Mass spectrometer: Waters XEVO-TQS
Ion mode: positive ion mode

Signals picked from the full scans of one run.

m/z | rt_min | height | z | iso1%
283.398 | 7.00 | 3.2e7 | - | -
228.436 | 7.00 | 3.0e7 | - | -
283.461 | 7.00 | 2.8e7 | - | -
266.128 | 7.00 | 2.3e7 | - | -
266.191 | 7.00 | 2.3e7 | - | -
245.454 | 7.00 | 2.1e7 | - | -
266.065 | 7.00 | 2.1e7 | - | -
266.254 | 7.00 | 2.1e7 | - | -
266.317 | 7.00 | 2.1e7 | - | -
265.750 | 7.00 | 2.0e7 | - | -
227.554 | 7.00 | 1.9e7 | - | -
321.152 | 7.00 | 1.6e7 | - | -
210.157 | 7.00 | 1.6e7 | - | -
321.089 | 7.00 | 1.6e7 | - | -
321.026 | 7.00 | 1.6e7 | - | -
393.127 | 7.00 | 1.5e7 | - | -
209.842 | 7.00 | 1.5e7 | - | -
320.900 | 7.00 | 1.5e7 | - | -
320.711 | 7.00 | 1.3e7 | - | -
320.837 | 7.00 | 1.3e7 | - | -
393.253 | 7.00 | 1.3e7 | - | -
320.648 | 7.00 | 1.3e7 | - | -
84.212 | 7.00 | 9.9e6 | - | -
377.245 | 7.04 | 3.6e7 | - | -
377.182 | 7.04 | 3.5e7 | - | -
377.056 | 7.04 | 3.5e7 | - | -
376.867 | 7.04 | 3.2e7 | - | -
376.741 | 7.04 | 2.8e7 | - | -
376.615 | 7.04 | 2.2e7 | - | -
377.497 | 7.04 | 2.1e7 | - | -
90.263 | 7.14 | 5.5e7 | - | -
90.137 | 7.14 | 5.4e7 | - | -
89.822 | 7.14 | 5.1e7 | - | -
89.759 | 7.14 | 5.0e7 | - | -
90.326 | 7.14 | 4.6e7 | - | -
89.633 | 7.14 | 4.5e7 | - | -
89.696 | 7.14 | 4.4e7 | - | -
133.507 | 7.14 | 3.8e7 | - | -
89.570 | 7.14 | 3.5e7 | - | -
90.390 | 7.14 | 3.1e7 | - | -
131.427 | 7.14 | 2.2e7 | - | -
134.201 | 7.14 | 1.7e7 | - | -
89.507 | 7.14 | 1.6e7 | - | -
90.453 | 7.14 | 1.6e7 | - | -
134.012 | 7.14 | 1.5e7 | - | -
134.075 | 7.14 | 1.5e7 | - | -
133.570 | 7.14 | 1.5e7 | - | -
133.759 | 7.14 | 1.5e7 | - | -
134.264 | 7.14 | 1.5e7 | - | -
134.327 | 7.14 | 1.4e7 | - | -
133.696 | 7.14 | 1.3e7 | - | -
134.390 | 7.14 | 1.2e7 | - | -
133.885 | 7.17 | 1.6e7 | - | -
133.822 | 7.17 | 1.5e7 | - | -
133.948 | 7.17 | 1.5e7 | - | -
134.138 | 7.17 | 1.5e7 | - | -
133.633 | 7.17 | 1.2e7 | - | -
134.453 | 7.17 | 7.5e6 | - | -
416.005 | 7.24 | 3.3e7 | - | -
283.146 | 7.24 | 1.4e7 | - | -
349.136 | 7.27 | 4.6e7 | - | -
349.010 | 7.27 | 4.6e7 | - | -
349.073 | 7.27 | 4.6e7 | - | -
349.199 | 7.27 | 4.5e7 | - | -
349.262 | 7.27 | 4.4e7 | - | -
348.947 | 7.27 | 4.4e7 | 2 | 64
348.884 | 7.27 | 4.3e7 | - | -
349.325 | 7.27 | 4.1e7 | - | -
348.821 | 7.27 | 4.1e7 | - | -
348.758 | 7.27 | 3.9e7 | - | -
349.388 | 7.27 | 3.4e7 | - | -
151.094 | 7.27 | 3.3e7 | - | -
348.695 | 7.27 | 3.3e7 | - | -
150.905 | 7.27 | 3.1e7 | - | -
150.653 | 7.27 | 3.1e7 | - | -
348.632 | 7.27 | 3.1e7 | - | -
151.031 | 7.27 | 2.9e7 | - | -
151.157 | 7.27 | 2.9e7 | - | -
150.842 | 7.27 | 2.9e7 | - | -
150.968 | 7.27 | 2.9e7 | - | -
151.220 | 7.27 | 2.9e7 | - | -
150.716 | 7.27 | 2.8e7 | - | -
280.499 | 7.27 | 2.8e7 | - | -
150.779 | 7.27 | 2.7e7 | - | -
434.030 | 7.27 | 2.7e7 | - | -
150.590 | 7.27 | 2.5e7 | - | -
151.283 | 7.27 | 2.4e7 | - | -
151.346 | 7.27 | 2.2e7 | - | -
150.527 | 7.27 | 2.2e7 | - | -
359.724 | 7.37 | 1.4e7 | - | -
331.677 | 7.37 | 1.0e7 | - | -
261.905 | 7.37 | 9.6e6 | - | -
247.408 | 7.40 | 5.3e7 | - | -
333.946 | 7.40 | 1.8e7 | - | -
334.262 | 7.40 | 1.6e7 | - | -
334.199 | 7.40 | 1.5e7 | - | -
334.009 | 7.40 | 1.4e7 | - | -
305.458 | 7.40 | 1.3e7 | - | -
246.589 | 7.50 | 5.4e7 | - | -
246.526 | 7.50 | 3.8e7 | - | -
188.095 | 7.50 | 2.8e7 | - | -
187.780 | 7.50 | 2.5e7 | - | -
430.689 | 7.50 | 2.4e7 | - | -
394.451 | 7.54 | 5.4e7 | 2 | 60
95.117 | 7.54 | 4.7e7 | - | -
393.631 | 7.54 | 4.2e7 | - | -
95.180 | 7.54 | 4.1e7 | - | -
414.240 | 7.54 | 4.1e7 | - | -
94.928 | 7.54 | 4.1e7 | - | -
414.303 | 7.54 | 4.0e7 | - | -
94.865 | 7.54 | 4.0e7 | - | -
155.002 | 7.54 | 3.9e7 | - | -
154.813 | 7.54 | 3.8e7 | - | -
171.896 | 7.54 | 3.5e7 | - | -
395.144 | 7.54 | 3.2e7 | - | -
395.207 | 7.54 | 3.1e7 | - | -
188.032 | 7.54 | 3.0e7 | - | -
95.370 | 7.54 | 3.0e7 | - | -
431.004 | 7.54 | 3.0e7 | - | -
431.194 | 7.54 | 3.0e7 | - | -
431.257 | 7.54 | 2.9e7 | - | -
188.158 | 7.54 | 2.9e7 | - | -
410.144 | 7.54 | 2.9e7 | - | -
430.941 | 7.54 | 2.8e7 | 2 | 87
431.131 | 7.54 | 2.8e7 | - | -
431.320 | 7.54 | 2.7e7 | - | -
410.270 | 7.54 | 2.7e7 | - | -
188.348 | 7.54 | 2.7e7 | - | -
187.969 | 7.54 | 2.7e7 | - | -
430.878 | 7.54 | 2.6e7 | - | -
321.971 | 7.54 | 2.0e7 | - | -
322.223 | 7.54 | 2.0e7 | - | -
322.286 | 7.54 | 2.0e7 | - | -
321.845 | 7.54 | 1.8e7 | - | -
84.086 | 7.57 | 5.2e7 | - | -
450.163 | 7.57 | 4.7e7 | 2 | 57
83.833 | 7.57 | 4.6e7 | - | -
450.037 | 7.57 | 4.6e7 | - | -
450.100 | 7.57 | 4.5e7 | 2 | 61
318.568 | 7.57 | 4.5e7 | - | -
450.289 | 7.57 | 4.4e7 | 2 | 60
95.054 | 7.57 | 4.4e7 | - | -
449.974 | 7.57 | 4.4e7 | 2 | 64
95.244 | 7.57 | 4.3e7 | - | -
450.352 | 7.57 | 4.2e7 | 2 | 68
94.991 | 7.57 | 4.0e7 | - | -
449.848 | 7.57 | 4.0e7 | - | -
94.802 | 7.57 | 4.0e7 | - | -
449.785 | 7.57 | 4.0e7 | - | -
155.129 | 7.57 | 3.8e7 | - | -
155.192 | 7.57 | 3.8e7 | - | -
414.366 | 7.57 | 3.7e7 | - | -
95.307 | 7.57 | 3.7e7 | - | -
94.739 | 7.57 | 3.6e7 | - | -
154.750 | 7.57 | 3.4e7 | - | -
395.081 | 7.57 | 3.3e7 | - | -
94.676 | 7.57 | 3.3e7 | - | -
171.770 | 7.57 | 3.3e7 | - | -
395.270 | 7.57 | 3.3e7 | - | -
171.833 | 7.57 | 3.2e7 | - | -
395.333 | 7.57 | 3.1e7 | - | -
431.067 | 7.57 | 3.0e7 | - | -
450.983 | 7.57 | 2.9e7 | - | -
188.284 | 7.57 | 2.9e7 | - | -
451.046 | 7.57 | 2.9e7 | - | -
172.400 | 7.57 | 2.9e7 | - | -
451.172 | 7.57 | 2.8e7 | - | -
395.396 | 7.57 | 2.8e7 | - | -
431.383 | 7.57 | 2.8e7 | - | -
410.018 | 7.57 | 2.7e7 | - | -
187.843 | 7.57 | 2.7e7 | - | -
188.221 | 7.57 | 2.7e7 | - | -
451.298 | 7.57 | 2.7e7 | - | -
410.333 | 7.57 | 2.7e7 | - | -
410.396 | 7.57 | 2.5e7 | - | -
430.815 | 7.57 | 2.5e7 | - | -
430.752 | 7.57 | 2.4e7 | - | -
94.550 | 7.57 | 2.4e7 | - | -
187.717 | 7.57 | 2.3e7 | - | -
280.184 | 7.57 | 2.3e7 | - | -
409.829 | 7.57 | 2.3e7 | - | -
280.121 | 7.57 | 2.2e7 | - | -
410.459 | 7.57 | 2.1e7 | - | -
452.243 | 7.57 | 2.1e7 | - | -
452.054 | 7.57 | 2.1e7 | - | -
187.654 | 7.57 | 1.9e7 | - | -
319.765 | 7.57 | 1.9e7 | - | -
83.960 | 7.60 | 5.0e7 | - | -
83.897 | 7.60 | 4.9e7 | - | -
84.149 | 7.60 | 4.7e7 | - | -
84.275 | 7.60 | 4.7e7 | - | -
83.770 | 7.60 | 4.6e7 | - | -
83.707 | 7.60 | 4.6e7 | - | -
450.226 | 7.60 | 4.5e7 | 2 | 64
83.644 | 7.60 | 4.3e7 | - | -
449.911 | 7.60 | 4.2e7 | 2 | 85
154.939 | 7.60 | 4.0e7 | - | -
154.876 | 7.60 | 4.0e7 | - | -
172.211 | 7.60 | 3.8e7 | - | -
155.065 | 7.60 | 3.8e7 | - | -
